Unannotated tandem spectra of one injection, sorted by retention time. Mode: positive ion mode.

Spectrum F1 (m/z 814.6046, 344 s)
peaks = [(184.0736,110),(756.5491,999),(814.6025,210)]

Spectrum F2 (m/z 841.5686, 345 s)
peaks = [(339.2894,40),(625.5160,999),(782.5482,14),(783.5637,70),(824.5399,195),(841.5669,239)]

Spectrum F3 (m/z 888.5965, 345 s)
peaks = [(184.0735,111),(185.0746,30),(605.5514,242),(611.5370,999),(627.5300,94),(628.5394,618),(703.5554,195),(703.5871,59),(756.5446,64),(757.5481,190),(757.5717,89),(828.5118,68),(830.5628,626),(871.5604,691)]

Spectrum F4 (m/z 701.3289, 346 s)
peaks = [(184.0725,999)]

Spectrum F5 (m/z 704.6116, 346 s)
peaks = [(86.0985,35),(104.1082,13),(125.0000,82),(166.0621,15),(184.0722,999),(185.0748,515),(503.4991,15),(627.4871,15),(686.5651,205),(702.3195,81)]

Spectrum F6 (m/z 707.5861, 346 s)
peaks = [(125.0007,32),(184.0725,999),(185.0760,320),(186.0773,36),(705.2726,39)]

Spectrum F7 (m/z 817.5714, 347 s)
peaks = [(601.5161,999),(627.5324,13),(628.5348,135),(730.5384,44),(800.5385,200),(817.5652,210)]

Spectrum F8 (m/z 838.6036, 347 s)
peaks = [(184.0728,146),(185.0780,14),(578.5196,122),(639.5336,13),(652.5372,17),(653.5432,331),(697.5107,58),(706.5356,66),(707.5365,315),(780.5480,999),(820.5915,12),(821.5378,10)]

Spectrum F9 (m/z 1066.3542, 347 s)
peaks = [(184.0726,322),(703.5216,41),(703.5667,999),(704.5752,801),(704.6011,103),(704.6343,21),(725.5574,814),(726.5517,338),(726.5800,42),(1066.3590,188)]

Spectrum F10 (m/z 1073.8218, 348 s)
peaks = [(184.0724,49),(703.5516,105),(703.5811,111),(704.5930,9),(706.5361,27),(707.5528,60),(708.5325,69),(708.5491,18),(712.5559,46),(726.5574,37),(728.5149,47),(730.5468,56),(732.5261,37),(1073.8230,999)]

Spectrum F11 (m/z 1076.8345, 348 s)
peaks = [(184.0740,63),(450.2880,22),(478.3204,13),(703.5746,20),(704.5730,14),(706.5311,999),(707.5388,459),(708.5417,31),(724.0307,45),(724.5157,14),(725.5432,40),(741.5453,30),(1059.7916,11),(1073.3477,11)]

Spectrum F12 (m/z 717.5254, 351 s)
peaks = [(184.0729,269),(264.2675,100),(265.2686,87),(507.4950,46),(518.4885,37),(519.4936,203),(523.4671,41),(536.5045,48),(537.5028,247),(545.4501,75),(669.4421,130),(699.5561,838),(706.5336,999),(707.5383,44)]

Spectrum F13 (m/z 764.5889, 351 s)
peaks = [(184.0732,145),(577.5191,11),(578.5200,12),(579.5246,65),(623.5012,156),(706.5336,999)]

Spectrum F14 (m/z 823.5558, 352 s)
peaks = [(102.0556,65),(184.0727,223),(324.2919,52),(385.2734,47),(496.3393,51),(566.2648,21),(566.2942,85),(607.5020,260),(638.5500,39),(640.5252,18),(706.5347,999),(707.5392,66),(708.5395,147),(806.5261,365)]

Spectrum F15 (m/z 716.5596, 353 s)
peaks = [(184.0733,197),(252.2689,23),(264.2692,138),(272.2589,11),(282.2790,12),(506.4919,41),(518.4921,221),(520.5063,29),(536.5026,257),(554.5134,27),(575.4920,41),(698.5544,650),(716.5583,999)]

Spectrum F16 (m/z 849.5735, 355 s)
peaks = [(102.0560,137),(184.0735,31),(222.0125,33),(326.2466,26),(350.3034,138),(385.2722,95),(522.3209,34),(566.2860,248),(606.5528,25),(633.5215,721),(732.5484,98),(734.5561,44),(832.5438,726),(849.5624,999)]

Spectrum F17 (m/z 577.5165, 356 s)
peaks = [(95.0871,11),(102.0556,37),(121.1006,10),(133.1009,11),(203.1750,20),(269.2213,11),(361.2724,999),(542.2891,73),(560.2968,476),(577.5155,561)]

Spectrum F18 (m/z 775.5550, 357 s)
peaks = [(102.0556,187),(279.2681,38),(311.2580,36),(324.2891,82),(337.2708,78),(350.3055,66),(492.2722,174),(494.2815,46),(496.2978,34),(518.2812,244),(559.5058,787),(603.5310,218),(758.5246,999),(775.5590,654)]

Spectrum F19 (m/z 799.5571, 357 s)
peaks = [(102.0560,186),(184.0744,105),(324.2841,187),(361.2735,93),(392.2876,63),(496.2962,48),(542.2866,353),(565.5017,31),(583.5070,797),(583.5622,24),(739.5683,84),(741.5438,24),(764.4900,24),(782.5241,999)]

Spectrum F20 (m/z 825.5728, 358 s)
peaks = [(102.0556,207),(279.2674,26),(305.2845,16),(324.2886,99),(350.3040,110),(361.2725,75),(387.2878,75),(496.3001,35),(522.3164,34),(542.2855,232),(568.3004,199),(609.5207,999),(808.5428,698),(825.5703,479)]

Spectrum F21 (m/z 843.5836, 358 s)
peaks = [(627.5312,999),(756.5487,18),(826.5535,180),(843.5771,252)]

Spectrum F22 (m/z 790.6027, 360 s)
peaks = [(184.0730,130),(369.3507,13),(603.5339,14),(604.5370,19),(605.5396,101),(649.5167,120),(732.5498,999)]

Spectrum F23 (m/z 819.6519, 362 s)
peaks = [(184.0728,123),(603.5312,173),(732.5505,999),(761.5782,24),(802.5531,40),(819.6485,65)]

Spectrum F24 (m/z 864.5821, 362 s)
peaks = [(184.0726,124),(522.5236,46),(540.5329,98),(587.5356,116),(679.5627,259),(732.5505,28),(733.5522,123),(806.5663,999),(847.5677,39)]

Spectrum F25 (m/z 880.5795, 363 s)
peaks = [(341.3026,21),(603.5323,999),(807.5850,11),(863.5635,147),(880.5856,232)]

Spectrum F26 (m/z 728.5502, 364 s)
peaks = [(184.0724,173),(544.4969,24),(545.4590,18),(545.4946,12),(556.5076,22),(587.4974,120),(669.4255,15),(669.4775,16),(680.4739,20),(706.5277,24),(707.5333,22),(717.5838,29),(723.5977,16),(728.5498,999)]

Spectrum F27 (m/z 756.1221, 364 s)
peaks = [(184.0719,999),(551.4930,88),(571.4629,104),(572.4717,189),(573.4722,237),(575.5043,83),(695.4623,68),(696.4581,253),(697.4639,211),(732.5526,267),(733.5424,109),(734.5720,99),(735.5558,97),(754.5355,383)]

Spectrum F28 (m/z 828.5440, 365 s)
peaks = [(184.0722,397),(611.5289,116),(612.5429,999),(627.5256,63),(628.5405,190),(629.5354,313),(643.5601,277),(645.4813,154),(732.5343,77),(769.4543,78),(769.4849,126),(770.5618,217),(783.5476,80),(811.5607,540)]

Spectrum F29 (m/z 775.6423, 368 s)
peaks = [(184.0720,195),(559.5012,36),(603.5279,69),(717.5854,999),(758.5441,65),(758.5797,19),(775.6314,189)]

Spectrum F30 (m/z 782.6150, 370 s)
peaks = [(86.0985,35),(125.0003,76),(184.0725,999),(496.3369,60),(526.3242,30),(780.0598,132)]

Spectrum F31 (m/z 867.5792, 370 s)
peaks = [(184.0736,102),(185.0771,12),(590.5552,48),(651.5330,821),(784.5778,11),(808.5806,68),(809.5866,999),(850.5610,146)]

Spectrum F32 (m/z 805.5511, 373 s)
peaks = [(184.0723,158),(589.5463,40),(606.5476,24),(622.4820,64),(732.5503,54),(746.4771,68),(746.5687,38),(747.5692,401),(759.5698,15),(780.5500,62),(784.5806,183),(785.5873,147),(788.5598,17),(805.5520,999)]

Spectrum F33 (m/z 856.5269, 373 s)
peaks = [(579.5333,999),(673.5159,11),(796.5219,14),(839.5630,140)]

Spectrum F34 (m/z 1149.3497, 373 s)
peaks = [(579.5345,96),(692.5398,88),(720.5458,193),(732.5074,138),(732.5570,718),(755.5258,132),(758.5643,999),(759.5733,284),(780.5497,243),(781.5349,272),(784.5739,175),(807.5555,136),(808.5714,354),(808.5980,195)]

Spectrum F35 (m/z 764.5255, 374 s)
peaks = [(253.2516,14),(327.2880,19),(340.2831,19),(579.5306,999),(623.5001,455),(764.5298,457)]

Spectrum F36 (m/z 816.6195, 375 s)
peaks = [(184.0730,141),(629.5466,82),(630.5499,114),(631.5546,620),(675.5320,88),(758.5656,999)]

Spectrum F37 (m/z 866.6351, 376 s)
peaks = [(184.0723,89),(589.5505,32),(606.5506,38),(679.5616,11),(680.5626,18),(681.5683,120),(808.5807,999),(849.5748,15),(866.6243,295)]

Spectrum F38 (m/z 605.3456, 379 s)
peaks = [(102.0556,16),(121.1023,11),(265.2493,16),(267.2646,15),(389.3036,999),(570.3197,49),(588.3259,364)]

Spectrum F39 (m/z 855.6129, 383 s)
peaks = [(102.0561,110),(184.0721,40),(350.3040,41),(351.3075,46),(571.3212,90),(572.3251,91),(637.5554,70),(638.5581,143),(639.5587,723),(656.5629,107),(772.5856,67),(797.5845,104),(838.5803,831),(855.6137,999)]

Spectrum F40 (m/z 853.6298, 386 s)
peaks = [(102.0558,106),(350.3039,62),(389.3058,46),(570.3155,145),(593.5494,26),(596.3315,53),(625.5196,23),(637.5534,999),(654.5512,122),(668.5688,36),(736.5656,35),(766.5602,124),(795.6034,39),(836.5750,815)]

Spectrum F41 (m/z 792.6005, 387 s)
peaks = [(184.0725,206),(265.2517,13),(339.2881,12),(356.2941,15),(387.2896,11),(605.5485,42),(606.5503,61),(607.5538,304),(651.5294,999),(734.5648,717)]

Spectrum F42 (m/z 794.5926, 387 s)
peaks = [(184.0725,51),(185.0755,10),(339.2900,11),(605.5473,999),(651.5331,22),(652.5317,37),(653.5385,260),(735.5718,16),(736.5721,114),(777.5616,86)]

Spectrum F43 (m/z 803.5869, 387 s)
peaks = [(102.0552,157),(305.2838,26),(324.2890,47),(339.2890,71),(350.3024,90),(365.3052,26),(518.2858,23),(520.3022,310),(522.3146,44),(546.3190,113),(587.5376,893),(745.5862,72),(786.5576,999),(803.5830,599)]

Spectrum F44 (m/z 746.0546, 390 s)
peaks = [(146.9821,27),(184.0718,852),(185.0758,109),(478.3252,30),(573.4780,94),(574.4874,63),(603.5208,32),(604.5219,57),(697.4844,135),(698.4883,130),(727.5891,26),(734.5656,999),(735.5685,867),(746.0634,331)]

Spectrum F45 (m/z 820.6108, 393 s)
peaks = [(184.0735,159),(185.0768,36),(186.0764,13),(631.5646,109),(678.5474,6),(679.5531,69),(761.5845,94),(762.5878,513),(782.5644,14),(803.5774,12),(820.6104,999)]

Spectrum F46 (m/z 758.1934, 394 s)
peaks = [(86.0926,24),(184.0723,999),(185.0731,49),(756.5582,30)]

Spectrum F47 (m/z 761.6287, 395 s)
peaks = [(86.0985,48),(125.0002,114),(184.0723,999),(184.8565,58),(184.9618,62),(185.0747,423),(496.3383,24),(497.3420,45),(505.3478,21),(578.5184,29),(759.1470,213)]

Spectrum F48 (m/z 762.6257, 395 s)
peaks = [(86.0985,31),(125.0004,75),(184.0724,999),(185.0752,595),(186.0771,361),(497.3397,25),(760.1459,110)]

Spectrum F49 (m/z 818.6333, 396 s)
peaks = [(184.0724,213),(633.5695,50),(677.5461,194),(760.5806,999)]

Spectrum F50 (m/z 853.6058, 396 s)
peaks = [(102.0555,140),(184.0716,50),(352.3182,97),(387.2888,109),(524.3392,61),(568.3011,262),(593.5549,48),(625.5046,40),(637.5507,772),(766.5338,41),(795.6116,265),(836.5762,908),(836.6461,40),(853.6065,999)]

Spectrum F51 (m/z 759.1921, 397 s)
peaks = [(124.9935,21),(125.0019,37),(184.0727,999),(185.0761,92),(504.3414,34),(605.5387,105),(698.5261,30),(734.5464,20),(734.5627,102),(735.5588,51),(756.5297,21),(756.5604,90),(757.5705,86),(759.1835,21)]

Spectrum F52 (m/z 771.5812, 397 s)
peaks = [(146.9813,14),(184.0724,493),(185.0759,54),(504.3416,15),(577.5147,31),(599.4965,93),(628.5377,46),(629.5382,33),(630.5414,199),(723.4868,152),(760.5813,999),(761.5822,33),(762.5892,20),(763.5880,18)]

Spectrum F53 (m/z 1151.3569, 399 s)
peaks = [(184.0732,72),(599.4937,21),(723.4910,33),(723.5075,17),(733.6080,32),(748.5903,83),(755.6216,29),(760.5819,999),(761.5776,50),(762.5797,16),(774.5739,18),(782.5580,945),(783.5612,16),(1151.3549,446)]

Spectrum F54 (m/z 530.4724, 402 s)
peaks = [(71.0892,22),(137.1348,16),(165.1565,22),(211.2020,16),(257.2090,296),(264.2726,75),(285.2419,439),(313.2730,430),(314.2775,53),(495.4389,999),(513.3006,36),(513.3862,29),(513.4528,88),(530.4778,370)]

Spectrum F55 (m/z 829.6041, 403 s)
peaks = [(102.0551,196),(184.0722,63),(324.2891,82),(352.3200,73),(363.2887,49),(391.3213,67),(544.3028,170),(572.3298,233),(613.5530,808),(644.5646,116),(770.5973,32),(771.6064,477),(812.5749,999),(829.5967,852)]

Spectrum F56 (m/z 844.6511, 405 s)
peaks = [(184.0731,128),(657.5782,14),(658.5812,20),(659.5860,123),(703.5618,32),(786.5966,999)]

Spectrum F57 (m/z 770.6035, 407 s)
peaks = [(184.0734,189),(627.5297,11),(628.5364,14),(629.5391,128),(770.5974,999)]

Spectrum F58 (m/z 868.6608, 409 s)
peaks = [(184.0727,75),(683.5934,955),(810.5967,999)]

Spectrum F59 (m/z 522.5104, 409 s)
peaks = [(132.1382,9),(252.2694,23),(253.2704,29),(254.2714,15),(264.2691,168),(265.2719,326),(266.2751,173),(282.2787,35),(283.2850,48),(284.2786,19),(492.4840,18),(492.5071,34),(504.5044,46),(522.5134,999)]

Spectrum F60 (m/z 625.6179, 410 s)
peaks = [(88.1135,445),(252.2680,31),(264.2701,88),(282.2701,31),(495.2743,25),(520.5021,254),(538.4904,45),(538.5172,63),(538.5427,17),(552.3112,35),(552.3339,32),(608.3673,28),(608.3844,70),(625.6190,999)]

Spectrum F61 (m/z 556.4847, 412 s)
peaks = [(219.2064,28),(283.2242,55),(285.2415,377),(311.2563,273),(313.2777,80),(339.2867,178),(340.2914,635),(371.2251,41),(521.3160,24),(521.4538,999),(539.3098,214),(539.4219,33),(539.4655,84),(556.4879,324)]

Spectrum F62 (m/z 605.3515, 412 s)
peaks = [(102.0550,28),(389.3039,999),(570.3122,59),(588.3265,230),(588.3618,16),(605.3494,79)]

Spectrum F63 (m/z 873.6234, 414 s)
peaks = [(184.0741,17),(657.5794,999),(786.5974,67),(815.6214,64),(856.5974,232)]

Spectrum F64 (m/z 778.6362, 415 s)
peaks = [(184.0728,131),(387.2866,22),(388.2925,36),(389.2955,24),(390.2745,12),(391.2796,25),(392.2830,11),(414.3078,23),(415.3104,15),(593.5529,11),(637.5508,283),(720.5872,999)]

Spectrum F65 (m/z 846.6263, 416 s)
peaks = [(184.0729,107),(604.5425,6),(630.6027,19),(659.5923,15),(660.5892,6),(661.6019,73),(704.5620,5),(705.5642,34),(745.5875,5),(746.6011,72),(747.5981,9),(788.6095,108),(829.6133,14),(846.6282,999)]

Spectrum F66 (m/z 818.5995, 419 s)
peaks = [(184.0723,72),(633.5786,538),(635.5347,6),(677.5425,14),(759.5267,29),(760.5822,121),(818.5954,999)]

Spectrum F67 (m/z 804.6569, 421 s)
peaks = [(184.0729,121),(663.5687,37),(746.6034,999),(804.6543,244)]

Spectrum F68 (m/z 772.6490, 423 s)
peaks = [(124.9992,25),(184.0726,999),(629.5469,50),(630.5526,71),(631.5544,594),(770.1418,42)]

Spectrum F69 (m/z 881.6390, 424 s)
peaks = [(102.0555,127),(184.0727,111),(380.3493,81),(391.2818,73),(474.3963,70),(491.4293,84),(542.2931,103),(568.2938,129),(665.5831,786),(764.6041,129),(794.6046,179),(823.6385,476),(864.6078,729),(881.6368,999)]

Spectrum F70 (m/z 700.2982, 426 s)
peaks = [(537.5209,135),(596.4770,999)]

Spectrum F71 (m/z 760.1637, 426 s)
peaks = [(124.9995,26),(184.0717,999),(185.0737,29),(618.5414,23),(619.5579,38)]

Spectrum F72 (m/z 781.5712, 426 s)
peaks = [(389.3011,34),(390.3050,112),(391.2775,50),(391.3080,98),(392.2832,39),(392.3120,45),(393.2801,15),(416.3186,11),(598.5552,13),(639.5632,19),(640.5667,133),(722.5320,17),(763.5700,14),(781.5768,999)]

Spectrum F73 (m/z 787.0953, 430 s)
peaks = [(125.0000,26),(184.0735,999),(185.0754,172),(601.5093,28),(762.5961,144),(763.5750,26),(763.6127,149),(768.6428,53),(784.5558,75),(784.5934,107),(785.5804,165),(787.0991,85)]

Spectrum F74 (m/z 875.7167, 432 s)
peaks = [(184.0723,92),(659.5933,148),(788.6120,999),(817.6332,23),(858.6157,24)]

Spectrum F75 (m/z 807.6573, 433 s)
peaks = [(88.1143,23),(184.0719,39),(417.3210,38),(504.3431,37),(506.3495,32),(579.5305,999),(605.5380,37),(624.5686,79),(666.5809,103),(720.5490,725),(748.5598,156),(749.6111,31),(788.6010,36),(790.5930,28)]

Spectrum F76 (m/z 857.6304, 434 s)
peaks = [(102.0567,87),(184.0736,93),(352.3189,93),(391.3155,54),(524.3298,33),(544.3040,23),(572.3340,184),(629.5468,34),(641.5858,492),(672.5968,24),(798.6290,89),(799.6360,999),(840.6068,607),(857.6388,682)]

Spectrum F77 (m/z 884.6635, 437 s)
peaks = [(102.0537,19),(184.0715,80),(598.3614,19),(655.5655,94),(656.5682,519),(668.6038,127),(685.6096,46),(796.5696,21),(796.5928,50),(797.5905,696),(825.5397,17),(825.6484,56),(826.6312,999),(867.6234,125)]

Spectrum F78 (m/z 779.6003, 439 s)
peaks = [(307.2992,36),(361.2719,50),(362.2747,50),(387.2885,838),(388.2919,999),(392.2906,469),(393.2950,358),(416.3216,40),(419.3117,39),(510.2953,55),(511.3004,72),(637.5540,35),(638.5554,599),(761.5633,71)]

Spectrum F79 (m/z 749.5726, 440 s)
peaks = [(184.0726,155),(185.0760,47),(186.0781,19),(605.5472,42),(606.5513,239),(607.5533,185),(608.5580,999)]

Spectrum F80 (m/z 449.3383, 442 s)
peaks = [(59.0629,554),(59.0833,18),(162.9402,15),(419.2979,97),(432.3141,37),(449.3399,999)]

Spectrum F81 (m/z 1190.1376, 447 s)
peaks = [(59.0637,29),(624.6031,999),(748.6149,39),(748.6436,28),(749.6003,80),(770.5913,92),(773.6177,64),(776.5432,30),(794.5992,65),(797.6097,40),(824.6694,29),(840.6627,42),(1171.8569,63),(1190.1473,53)]

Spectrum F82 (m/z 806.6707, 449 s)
peaks = [(143.1542,11),(184.0733,119),(417.3344,19),(665.5842,70),(748.6194,999)]

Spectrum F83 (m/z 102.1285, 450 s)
peaks = [(57.0740,17),(58.0686,150),(60.0488,512),(60.0848,214),(61.0690,12),(72.0840,19),(74.0986,87),(84.0854,20),(102.1294,999)]

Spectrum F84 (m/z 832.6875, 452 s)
peaks = [(170.1286,18),(184.0729,108),(647.5905,17),(691.5970,12),(774.6318,999),(832.6814,226)]

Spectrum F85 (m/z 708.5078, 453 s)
peaks = [(439.2002,17),(495.2621,103),(551.3262,146),(565.5508,16),(566.5554,17),(567.5598,134),(607.3877,246),(663.4500,470),(708.5081,999)]

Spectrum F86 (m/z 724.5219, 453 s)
peaks = [(59.0640,25),(439.1969,11),(495.2622,34),(496.2681,54),(551.3234,38),(552.3295,106),(607.3896,43),(608.3892,182),(609.3952,11),(663.4484,97),(664.4525,999),(665.4534,30),(724.5123,875)]

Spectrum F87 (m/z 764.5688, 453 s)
peaks = [(101.1083,15),(102.1287,140),(184.0740,9),(495.2624,17),(551.3275,29),(565.5562,6),(579.5322,16),(607.3895,52),(663.4511,214),(764.5681,999)]

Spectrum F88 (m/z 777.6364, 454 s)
peaks = [(184.0728,105),(185.0755,33),(186.0786,25),(341.3095,6),(580.5422,9),(608.3983,7),(636.5464,9),(663.4470,8),(664.4515,25),(664.4799,9),(704.5435,12),(734.5125,17),(734.5417,7),(777.6393,999)]

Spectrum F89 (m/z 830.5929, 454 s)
peaks = [(168.1103,28),(168.1503,22),(184.0742,72),(359.2536,42),(361.2670,21),(472.3543,64),(663.4492,107),(680.4800,26),(689.5872,33),(768.5187,23),(770.5246,106),(770.5707,22),(772.6176,532),(830.6028,999)]

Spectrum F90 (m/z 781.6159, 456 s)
peaks = [(118.1228,26),(294.3135,25),(307.2975,33),(308.3014,29),(389.3036,833),(390.3070,999),(392.2914,474),(393.2940,381),(512.3104,56),(513.3155,83),(639.5690,35),(640.5714,547),(763.5787,66),(779.0837,21)]

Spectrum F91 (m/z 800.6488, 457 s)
peaks = [(184.0725,134),(657.5746,10),(658.5797,16),(659.5841,142),(800.6447,999)]

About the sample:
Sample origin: Homo sapiens
Run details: material: cultured cells; genotype: ACADM knockdown (shACADM4); strain: GSC 8-11
Study: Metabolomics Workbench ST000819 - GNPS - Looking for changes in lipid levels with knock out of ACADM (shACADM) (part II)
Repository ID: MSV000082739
